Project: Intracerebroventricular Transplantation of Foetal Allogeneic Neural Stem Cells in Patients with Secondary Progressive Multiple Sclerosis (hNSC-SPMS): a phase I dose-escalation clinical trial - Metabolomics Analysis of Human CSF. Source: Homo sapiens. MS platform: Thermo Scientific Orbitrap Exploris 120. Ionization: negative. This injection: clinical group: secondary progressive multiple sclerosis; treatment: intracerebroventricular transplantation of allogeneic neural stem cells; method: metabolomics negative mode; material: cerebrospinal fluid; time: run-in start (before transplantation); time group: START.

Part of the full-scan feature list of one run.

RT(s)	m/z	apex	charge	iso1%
226	75.009	1.6e5	-	-
226	902.522	1.5e5	1	77
226	117.056	1.3e5	-	-
226	131.035	1.3e5	-	-
226	216.063	1.2e5	-	-
226	185.043	1.2e5	-	-
226	170.007	1.0e5	-	-
226	185.082	7.9e4	-	-
226	72.993	7.8e4	-	-
226	461.349	7.1e4	-	-
226	376.297	1.2e6	-	-
226	820.607	2.8e5	1	46
226	147.947	2.2e5	-	-
226	232.925	1.8e5	-	-
226	617.231	1.7e5	-	-
226	174.887	1.6e5	-	-
226	670.121	1.5e5	-	-
226	721.093	1.2e5	-	-
226	132.900	1.1e5	-	-
226	618.485	1.0e5	-	-
226	818.591	1.0e5	-	-
226	103.957	9.9e4	-	-
226	170.046	8.5e4	-	-
226	179.056	8.4e4	-	-
226	371.120	8.0e4	-	-
226	954.124	7.7e4	-	-
226	175.933	7.2e4	-	-
226	844.607	1.3e6	1	57
226	519.391	1.1e6	1	29
226	123.902	8.8e5	-	-
226	593.122	6.1e5	-	-
226	445.085	5.5e5	-	-
226	655.159	4.5e5	1	53
226	160.936	4.0e5	-	-
226	830.592	3.5e5	1	50
226	669.175	3.4e5	1	68
226	167.837	2.3e5	-	-
226	820.563	2.2e5	1	56
226	869.675	2.1e5	1	52
226	92.928	1.9e5	-	-
226	595.120	1.8e5	1	44
226	843.660	1.8e5	1	60
226	871.691	1.8e5	1	48
226	377.290	1.7e5	-	-
226	832.607	1.6e5	-	-
226	94.925	1.5e5	-	-
226	683.172	1.3e5	-	-
226	687.578	1.2e5	-	-
226	804.612	1.1e5	-	-
226	153.869	1.0e5	-	-
226	743.194	9.5e4	-	-
226	161.914	9.4e4	-	-
226	171.832	9.3e4	-	-
226	403.270	9.0e4	-	-
226	792.576	8.8e4	-	-
226	223.082	8.7e4	-	-
226	653.144	8.7e4	-	-
226	352.207	8.6e4	-	-
226	361.259	8.6e4	-	-
226	504.122	8.0e4	-	-
226	855.659	7.4e4	-	-
226	130.957	6.5e4	-	-
226	952.235	6.4e4	-	-
226	161.046	4.7e5	-	-
226	187.098	2.3e5	-	-
226	169.834	2.2e5	-	-
226	173.082	2.0e5	-	-
226	212.835	1.8e5	-	-
226	145.051	1.6e5	-	-
226	100.934	1.5e5	-	-
226	816.576	1.4e5	1	49
227	221.800	2.4e5	-	-
227	223.798	2.2e5	1	23
227	214.833	1.2e5	-	-
227	208.935	1.2e5	-	-
227	144.924	7.1e4	-	-
227	136.863	1.8e5	-	-
227	247.843	8.2e4	-	-
227	245.845	6.4e4	-	-
227	201.026	1.0e6	1	5
227	234.976	6.1e5	1	7
227	217.003	6.0e5	-	-
227	235.974	3.5e5	-	-
227	187.010	2.5e5	-	-
227	174.002	1.5e5	-	-
227	202.026	1.2e5	-	-
227	202.987	1.2e5	-	-
227	171.028	1.1e5	-	-
227	210.931	7.4e4	-	-
228	156.991	3.3e5	-	-
228	146.966	2.4e5	-	-
228	115.040	2.3e5	-	-
228	157.087	2.3e5	-	-
228	223.021	1.9e5	-	-
228	119.947	1.4e5	-	-
228	143.071	1.3e5	-	-
228	305.023	1.1e5	-	-
228	291.007	8.3e4	-	-
228	209.004	7.2e4	-	-
228	196.902	1.0e6	-	-
